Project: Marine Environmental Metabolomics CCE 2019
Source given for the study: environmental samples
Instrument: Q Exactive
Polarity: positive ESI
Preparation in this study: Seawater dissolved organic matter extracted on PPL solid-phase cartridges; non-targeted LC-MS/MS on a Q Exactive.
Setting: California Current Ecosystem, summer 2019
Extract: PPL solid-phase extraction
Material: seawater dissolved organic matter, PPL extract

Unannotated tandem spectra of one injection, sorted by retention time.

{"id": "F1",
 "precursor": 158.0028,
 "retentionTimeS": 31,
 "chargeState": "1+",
 "mz_values": [125.0027, 106.9923, 97.0081, 78.9977, 158.0028],
 "intensity_values": [100, 89, 58, 21, 3]}

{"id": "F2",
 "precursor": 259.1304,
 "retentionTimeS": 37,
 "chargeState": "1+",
 "mz_values": [259.1285, 244.1054, 184.0843, 213.0869, 223.1078, 212.0788, 185.0920, 170.0812, 151.0865, 211.1076],
 "intensity_values": [100, 25, 14, 8, 5, 3, 3, 2, 1, 1]}

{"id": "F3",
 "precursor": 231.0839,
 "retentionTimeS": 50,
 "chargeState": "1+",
 "mz_values": [231.0836, 185.1323, 171.1165, 185.0965, 145.1009, 86.0603, 157.1015, 121.0650, 125.0710, 213.1273],
 "intensity_values": [100, 7, 6, 5, 4, 4, 4, 3, 3, 3]}

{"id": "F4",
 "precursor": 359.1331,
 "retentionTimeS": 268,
 "mz_values": [324.1149, 100.0762, 279.2073, 324.1518, 296.1205, 341.1192, 342.1226, 204.0651, 133.1015, 217.0864],
 "intensity_values": [100, 81, 78, 69, 66, 64, 54, 51, 50, 49]}

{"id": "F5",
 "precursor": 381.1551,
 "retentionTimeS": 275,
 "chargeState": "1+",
 "mz_values": [381.1605, 363.1481, 317.1398, 345.1346, 349.1393, 299.1284, 271.1334, 229.1222, 303.1255, 215.1068],
 "intensity_values": [100, 97, 78, 77, 75, 65, 59, 56, 54, 53]}

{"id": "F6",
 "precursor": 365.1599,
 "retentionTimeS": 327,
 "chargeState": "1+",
 "mz_values": [365.1642, 347.1505, 301.1443, 241.1220, 329.1392, 319.1553, 171.1169, 287.1289, 333.1428, 283.1332],
 "intensity_values": [100, 83, 73, 56, 55, 54, 49, 49, 49, 47]}

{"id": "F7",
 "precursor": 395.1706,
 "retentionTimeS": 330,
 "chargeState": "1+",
 "mz_values": [377.1618, 395.1751, 331.1548, 317.1395, 313.1439, 271.1333, 359.1501, 363.1520, 229.1223, 299.1284],
 "intensity_values": [100, 97, 95, 83, 77, 76, 74, 66, 65, 65]}

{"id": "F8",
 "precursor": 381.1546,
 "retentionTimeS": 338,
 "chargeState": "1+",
 "mz_values": [381.1511, 349.1378, 363.1410, 303.1245, 257.1172, 317.1395, 215.1071, 229.1222, 299.1284, 243.1014],
 "intensity_values": [100, 89, 84, 81, 78, 73, 71, 69, 68, 64]}

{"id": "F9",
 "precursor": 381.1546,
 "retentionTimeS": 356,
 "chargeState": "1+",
 "mz_values": [381.1517, 303.1236, 257.1172, 243.1018, 317.1395, 363.1442, 285.1132, 229.1223, 189.1278, 271.1336],
 "intensity_values": [100, 64, 61, 58, 55, 54, 52, 51, 50, 48]}

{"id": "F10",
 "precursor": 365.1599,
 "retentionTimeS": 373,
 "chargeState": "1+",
 "mz_values": [84.0814, 98.0969, 365.1605, 135.1169, 347.1490, 93.0704, 81.0705, 301.1436, 133.1014, 287.1278],
 "intensity_values": [100, 61, 56, 53, 51, 50, 48, 48, 48, 44]}

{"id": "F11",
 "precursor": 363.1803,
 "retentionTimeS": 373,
 "mz_values": [363.1840, 345.1718, 299.1649, 173.0961, 327.1597, 257.1164, 271.1698, 317.1393, 229.1222, 285.1493],
 "intensity_values": [100, 75, 71, 58, 58, 47, 44, 43, 42, 41]}

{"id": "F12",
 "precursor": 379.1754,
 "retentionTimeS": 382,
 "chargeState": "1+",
 "mz_values": [379.1765, 361.1651, 361.2469, 315.1596, 301.1437, 255.1382, 333.1700, 343.1542, 283.1335, 269.1535],
 "intensity_values": [100, 70, 67, 58, 49, 46, 45, 45, 42, 40]}

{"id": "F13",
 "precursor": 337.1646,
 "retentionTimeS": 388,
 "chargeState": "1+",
 "mz_values": [319.1547, 273.1491, 301.2009, 259.1334, 301.1439, 231.1379, 145.1013, 217.1219, 291.1598, 171.1169],
 "intensity_values": [100, 83, 78, 57, 50, 48, 45, 45, 44, 44]}

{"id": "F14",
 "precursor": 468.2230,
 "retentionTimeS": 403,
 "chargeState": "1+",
 "mz_values": [433.1889, 415.1723, 451.2029, 373.1651, 401.1645, 387.1819, 355.1546, 468.2165, 405.1971, 137.0596],
 "intensity_values": [100, 70, 70, 65, 61, 57, 52, 51, 47, 47]}

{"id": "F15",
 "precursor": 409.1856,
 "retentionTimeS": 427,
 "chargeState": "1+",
 "mz_values": [409.1844, 331.1549, 271.1331, 391.1736, 119.0858, 229.1225, 171.1172, 313.1435, 257.1170, 359.1495],
 "intensity_values": [100, 73, 72, 72, 70, 70, 65, 64, 63, 61]}

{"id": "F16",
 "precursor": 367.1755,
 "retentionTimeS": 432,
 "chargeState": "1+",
 "mz_values": [289.1439, 243.1377, 229.1223, 215.1066, 271.1335, 317.1387, 303.1600, 187.1120, 367.1736, 257.1161],
 "intensity_values": [100, 97, 96, 86, 86, 77, 76, 74, 69, 68]}

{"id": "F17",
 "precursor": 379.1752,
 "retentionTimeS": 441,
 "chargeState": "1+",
 "mz_values": [379.1750, 181.1226, 301.1433, 361.1646, 107.0860, 241.1222, 255.1383, 171.1165, 199.1121, 157.1012],
 "intensity_values": [100, 81, 81, 79, 67, 65, 58, 57, 57, 57]}

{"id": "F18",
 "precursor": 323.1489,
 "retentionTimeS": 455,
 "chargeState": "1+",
 "mz_values": [323.1479, 151.0755, 245.1175, 217.1222, 305.1751, 203.1068, 231.1017, 155.1068, 109.0653, 305.1387],
 "intensity_values": [100, 79, 75, 69, 67, 62, 61, 60, 52, 50]}

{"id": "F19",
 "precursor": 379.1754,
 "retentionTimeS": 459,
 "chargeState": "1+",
 "mz_values": [301.1441, 379.1726, 361.1646, 255.1377, 241.1227, 109.0652, 333.1698, 329.1389, 157.1012, 145.1015],
 "intensity_values": [100, 96, 82, 72, 69, 63, 61, 60, 60, 59]}

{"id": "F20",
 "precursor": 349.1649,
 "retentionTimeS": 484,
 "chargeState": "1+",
 "mz_values": [331.1908, 349.1640, 151.0754, 215.1067, 271.1334, 107.0859, 243.1384, 229.1226, 257.1169, 331.1536],
 "intensity_values": [100, 97, 89, 64, 62, 59, 59, 56, 55, 55]}

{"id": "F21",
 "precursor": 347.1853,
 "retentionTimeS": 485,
 "mz_values": [347.1857, 84.0814, 329.1752, 193.0859, 81.0705, 269.1530, 107.0860, 301.1805, 283.1697, 287.1650],
 "intensity_values": [100, 67, 62, 47, 47, 39, 39, 38, 36, 36]}

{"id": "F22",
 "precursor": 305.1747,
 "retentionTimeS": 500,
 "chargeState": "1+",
 "mz_values": [305.1726, 287.1636, 151.0755, 245.1167, 109.0652, 245.1535, 157.1013, 159.1168, 107.0859, 171.1167],
 "intensity_values": [100, 21, 17, 15, 15, 13, 13, 12, 11, 11]}

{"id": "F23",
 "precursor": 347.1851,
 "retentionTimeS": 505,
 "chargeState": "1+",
 "mz_values": [347.1852, 329.1745, 287.1647, 107.0859, 93.0705, 283.1695, 301.1800, 157.1014, 269.1537, 81.0705],
 "intensity_values": [100, 75, 46, 46, 40, 38, 38, 38, 38, 37]}

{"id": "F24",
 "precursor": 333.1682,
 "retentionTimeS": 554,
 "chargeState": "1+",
 "mz_values": [333.1680, 315.1956, 107.0860, 301.1437, 273.1490, 259.1329, 171.1171, 157.1014, 145.1013, 119.0859],
 "intensity_values": [100, 16, 15, 12, 12, 11, 11, 11, 11, 11]}

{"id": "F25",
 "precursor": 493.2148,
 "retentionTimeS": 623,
 "mz_values": [95.0862, 119.0858, 121.1014, 133.1013, 107.0858, 81.0705, 145.1012, 93.0703, 109.1016, 95.0497],
 "intensity_values": [100, 98, 96, 96, 94, 82, 80, 79, 79, 78]}

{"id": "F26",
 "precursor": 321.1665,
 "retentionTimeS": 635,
 "mz_values": [161.1325, 109.1016, 95.0860, 107.0859, 93.0704, 119.0858, 133.1014, 233.1540, 105.0703, 145.1014],
 "intensity_values": [100, 88, 88, 87, 79, 72, 71, 71, 70, 69]}

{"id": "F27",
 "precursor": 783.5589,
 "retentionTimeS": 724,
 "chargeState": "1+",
 "mz_values": [783.5612, 89.0602, 133.0861, 365.2664, 95.0858, 207.7833, 448.9618, 121.1021],
 "intensity_values": [100, 18, 15, 13, 8, 7, 6, 6]}
